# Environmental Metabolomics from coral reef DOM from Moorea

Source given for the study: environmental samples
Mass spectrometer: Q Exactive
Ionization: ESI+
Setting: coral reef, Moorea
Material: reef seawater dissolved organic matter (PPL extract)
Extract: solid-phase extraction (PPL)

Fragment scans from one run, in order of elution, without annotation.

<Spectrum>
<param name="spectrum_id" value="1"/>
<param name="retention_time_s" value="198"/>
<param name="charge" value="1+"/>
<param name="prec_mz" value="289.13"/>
<mz>221.1540 243.1132 245.1292 257.1282 271.1081 271.1420</mz>
<intensity>0.05 0.06 0.24 0.06 1.00 0.14</intensity>
</Spectrum>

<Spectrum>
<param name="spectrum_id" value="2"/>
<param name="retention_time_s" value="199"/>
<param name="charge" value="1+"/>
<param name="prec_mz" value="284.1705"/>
<mz>89.0599 117.0547 133.0861 161.0811 267.1440</mz>
<intensity>0.17 1.00 0.17 0.06 0.20</intensity>
</Spectrum>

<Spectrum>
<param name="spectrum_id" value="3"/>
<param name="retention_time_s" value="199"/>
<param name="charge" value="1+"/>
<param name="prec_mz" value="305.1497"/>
<mz>131.0488 137.0600 243.0017 244.1207 245.1292 255.1136 273.1235 287.1020 287.1393 305.1503</mz>
<intensity>0.03 0.04 0.06 0.05 0.29 0.04 0.94 0.03 0.10 1.00</intensity>
</Spectrum>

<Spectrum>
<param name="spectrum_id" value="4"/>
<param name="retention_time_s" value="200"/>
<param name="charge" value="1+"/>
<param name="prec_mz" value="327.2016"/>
<mz>84.0811 89.0600 133.0859 175.0755 264.1228 291.1268 295.1295 309.1437 310.1297 327.1984</mz>
<intensity>0.17 0.32 0.21 0.17 0.18 0.16 0.17 0.36 0.36 1.00</intensity>
</Spectrum>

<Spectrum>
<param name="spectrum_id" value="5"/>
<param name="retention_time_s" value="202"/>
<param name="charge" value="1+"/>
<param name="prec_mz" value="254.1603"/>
<mz>87.0443 89.0599 99.0443 117.0548 131.0705 133.0862 205.1075 237.1339</mz>
<intensity>0.20 0.12 1.00 0.07 0.10 0.07 0.22 0.21</intensity>
</Spectrum>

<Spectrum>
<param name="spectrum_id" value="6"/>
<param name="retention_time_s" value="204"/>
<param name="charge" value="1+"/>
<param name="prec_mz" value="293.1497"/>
<mz>138.0915 203.1190 229.1371 233.1304 247.1456 258.1126 261.1237 275.1394 276.1230 293.1503</mz>
<intensity>0.05 0.06 0.05 0.05 0.07 0.08 0.08 0.54 0.08 1.00</intensity>
</Spectrum>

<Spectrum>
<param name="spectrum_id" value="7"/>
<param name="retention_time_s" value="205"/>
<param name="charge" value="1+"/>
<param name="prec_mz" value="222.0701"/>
<mz>151.0328 177.0484 194.0750 204.0594 204.1391 222.0706</mz>
<intensity>0.13 0.21 0.11 1.00 0.08 0.20</intensity>
</Spectrum>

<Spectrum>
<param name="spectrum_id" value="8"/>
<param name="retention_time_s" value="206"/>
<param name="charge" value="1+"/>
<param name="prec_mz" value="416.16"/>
<mz>289.1078 317.1022 317.1383 335.1132 345.1356 353.1236 363.1074 363.1452 381.1164 399.1263</mz>
<intensity>0.30 0.39 0.25 0.63 0.28 0.47 0.54 0.35 1.00 0.44</intensity>
</Spectrum>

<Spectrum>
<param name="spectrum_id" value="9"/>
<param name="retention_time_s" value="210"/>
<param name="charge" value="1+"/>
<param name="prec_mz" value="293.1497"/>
<mz>231.1504 233.1314 247.1452 248.1281 249.1603 257.1302 261.1238 275.1393 276.1238 293.1502</mz>
<intensity>0.05 0.03 0.13 0.03 0.05 0.05 0.14 0.36 0.03 1.00</intensity>
</Spectrum>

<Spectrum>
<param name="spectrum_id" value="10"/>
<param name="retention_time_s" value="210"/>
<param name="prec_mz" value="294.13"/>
<mz>138.1280 202.1226 216.1020 230.1180 248.1276 258.1123 262.1074 276.1227 276.1959 294.1336</mz>
<intensity>0.08 0.04 0.04 0.19 0.12 0.05 0.06 1.00 0.05 0.71</intensity>
</Spectrum>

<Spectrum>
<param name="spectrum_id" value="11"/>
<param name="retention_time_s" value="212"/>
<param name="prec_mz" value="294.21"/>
<mz>138.1279 202.1229 230.1179 248.1281 276.1229 294.2060</mz>
<intensity>0.04 0.03 0.18 0.11 1.00 0.62</intensity>
</Spectrum>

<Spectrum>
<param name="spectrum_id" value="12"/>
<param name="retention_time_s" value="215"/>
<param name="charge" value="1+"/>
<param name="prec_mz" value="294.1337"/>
<mz>155.1068 202.1228 216.1027 230.1180 248.1281 276.1230 294.1337</mz>
<intensity>0.04 0.04 0.04 0.19 0.13 1.00 0.78</intensity>
</Spectrum>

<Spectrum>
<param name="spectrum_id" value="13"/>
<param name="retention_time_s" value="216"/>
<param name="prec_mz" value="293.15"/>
<mz>134.0800 136.0760 204.1388 230.1184 247.1443 248.1286 261.1237 275.1394 276.1218 293.1502</mz>
<intensity>0.06 0.07 0.05 0.04 0.06 0.09 0.10 0.34 0.05 1.00</intensity>
</Spectrum>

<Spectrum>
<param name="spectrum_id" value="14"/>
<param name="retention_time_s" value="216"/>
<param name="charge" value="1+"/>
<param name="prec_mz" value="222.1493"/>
<mz>108.0810 122.0965 150.0917 176.1073 176.1437 179.1063 194.1180 204.1012 204.1388 222.1492</mz>
<intensity>0.10 0.04 0.18 0.04 0.08 0.07 0.10 0.06 0.31 1.00</intensity>
</Spectrum>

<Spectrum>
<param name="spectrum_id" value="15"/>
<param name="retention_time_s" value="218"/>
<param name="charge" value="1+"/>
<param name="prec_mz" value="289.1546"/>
<mz>229.1344 257.1288 271.1078 289.1570</mz>
<intensity>0.11 1.00 0.05 0.45</intensity>
</Spectrum>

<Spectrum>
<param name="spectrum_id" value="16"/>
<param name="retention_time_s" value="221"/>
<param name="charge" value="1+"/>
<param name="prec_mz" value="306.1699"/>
<mz>96.0809 173.0600 205.0863 214.0865 228.1386 256.1334 260.1646 274.1440 288.1596 306.1701</mz>
<intensity>0.13 0.02 0.04 0.02 0.08 0.11 0.05 0.21 0.17 1.00</intensity>
</Spectrum>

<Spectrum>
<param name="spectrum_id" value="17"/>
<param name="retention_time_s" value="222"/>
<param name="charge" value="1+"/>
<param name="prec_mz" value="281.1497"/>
<mz>85.0286 86.0319 87.0442 89.0599 113.0598 127.0755 133.0860 249.1237 263.1446 281.1524</mz>
<intensity>0.47 0.14 0.13 0.18 0.14 0.45 0.23 0.50 0.22 1.00</intensity>
</Spectrum>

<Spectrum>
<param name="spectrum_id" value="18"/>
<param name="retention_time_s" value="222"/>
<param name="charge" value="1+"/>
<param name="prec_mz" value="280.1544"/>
<mz>85.0286 91.0543 144.1021 221.0814 234.1857 248.0916 248.1280 262.1089 262.1445 280.1561</mz>
<intensity>1.00 0.07 0.04 0.11 0.11 0.04 0.04 0.04 0.12 0.71</intensity>
</Spectrum>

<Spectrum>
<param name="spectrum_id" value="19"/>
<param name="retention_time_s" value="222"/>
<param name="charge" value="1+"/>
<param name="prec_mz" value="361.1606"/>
<mz>96.0444 98.0601 104.0707 116.0707 126.0551 138.0551 144.0656 168.0656 176.0919 186.0763</mz>
<intensity>0.06 0.06 0.04 0.09 0.13 1.00 0.25 0.18 0.12 0.08</intensity>
</Spectrum>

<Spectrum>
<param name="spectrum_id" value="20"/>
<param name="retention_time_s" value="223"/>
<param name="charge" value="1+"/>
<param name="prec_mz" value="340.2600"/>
<mz>96.0809 113.1074 114.0915 209.1652 226.1918 227.1757 322.1290 322.2491 340.2592</mz>
<intensity>0.22 0.10 0.22 0.50 0.06 0.21 0.04 1.00 0.85</intensity>
</Spectrum>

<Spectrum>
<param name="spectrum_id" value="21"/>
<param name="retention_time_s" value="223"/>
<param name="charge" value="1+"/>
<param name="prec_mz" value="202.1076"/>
<mz>96.0444 100.0394 100.0758 114.0551 128.0707 142.0864 156.0657 160.0971 170.0813 202.1075</mz>
<intensity>0.13 0.19 0.12 0.14 0.28 1.00 0.10 0.68 0.30 0.10</intensity>
</Spectrum>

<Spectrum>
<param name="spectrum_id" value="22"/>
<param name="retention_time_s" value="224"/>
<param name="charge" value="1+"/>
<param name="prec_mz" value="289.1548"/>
<mz>105.0698 119.0859 163.0757 191.0704 221.1534 227.0471 229.1337 257.1287 271.1077 271.1434</mz>
<intensity>0.04 0.06 0.08 0.14 0.05 0.09 0.10 1.00 0.10 0.06</intensity>
</Spectrum>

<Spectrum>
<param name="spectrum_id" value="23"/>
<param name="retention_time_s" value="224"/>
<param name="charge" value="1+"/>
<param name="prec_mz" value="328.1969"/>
<mz>89.0598 117.0547 133.0860 161.0811 177.1123 311.1700</mz>
<intensity>0.25 1.00 0.16 0.07 0.05 0.13</intensity>
</Spectrum>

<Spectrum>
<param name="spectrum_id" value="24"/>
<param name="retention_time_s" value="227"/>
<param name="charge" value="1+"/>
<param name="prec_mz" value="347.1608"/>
<mz>241.0975 242.1051 255.1134 283.1078 287.1386 315.1339 347.1612</mz>
<intensity>0.17 0.05 0.04 0.06 0.04 1.00 0.34</intensity>
</Spectrum>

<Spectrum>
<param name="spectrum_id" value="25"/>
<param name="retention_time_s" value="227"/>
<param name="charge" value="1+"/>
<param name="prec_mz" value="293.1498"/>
<mz>172.9922 204.1387 206.1047 247.1440 248.1285 249.1604 261.1238 275.1389 276.1229 293.1503</mz>
<intensity>0.15 0.19 0.28 0.11 0.20 0.10 0.31 0.18 0.13 1.00</intensity>
</Spectrum>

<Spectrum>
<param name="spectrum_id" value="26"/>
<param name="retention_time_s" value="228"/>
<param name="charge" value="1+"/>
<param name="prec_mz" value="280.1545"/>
<mz>85.0287 91.0544 144.1022 221.0813 262.1448 280.1555</mz>
<intensity>1.00 0.07 0.03 0.11 0.03 0.60</intensity>
</Spectrum>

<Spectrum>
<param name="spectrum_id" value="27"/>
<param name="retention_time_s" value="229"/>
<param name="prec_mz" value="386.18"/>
<mz>287.1282 305.1020 305.1388 323.1126 333.0966 333.1336 351.1074 351.1451 369.1183 369.1552</mz>
<intensity>0.52 0.63 0.58 0.53 0.41 0.73 1.00 0.95 0.58 0.49</intensity>
</Spectrum>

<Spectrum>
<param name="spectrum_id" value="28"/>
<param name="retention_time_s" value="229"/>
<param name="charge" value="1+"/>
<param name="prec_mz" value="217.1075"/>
<mz>83.0494 97.0649 101.0598 111.0442 115.0755 123.0805 129.0548 143.0705 161.0811 217.1073</mz>
<intensity>0.27 0.11 0.12 1.00 0.32 0.06 0.62 0.18 0.13 0.32</intensity>
</Spectrum>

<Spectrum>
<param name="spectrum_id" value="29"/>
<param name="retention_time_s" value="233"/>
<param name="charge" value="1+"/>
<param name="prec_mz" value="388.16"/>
<mz>247.0966 261.1122 289.1086 293.1036 307.1191 325.1301 335.1141 335.1510 353.1251 371.1317</mz>
<intensity>0.33 0.34 0.40 0.39 0.68 0.58 0.74 0.35 1.00 0.45</intensity>
</Spectrum>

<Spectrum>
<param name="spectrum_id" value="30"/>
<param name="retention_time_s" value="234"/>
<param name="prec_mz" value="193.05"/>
<mz>88.0217 122.0094 147.0807 176.0201</mz>
<intensity>1.00 0.68 0.03 0.19</intensity>
</Spectrum>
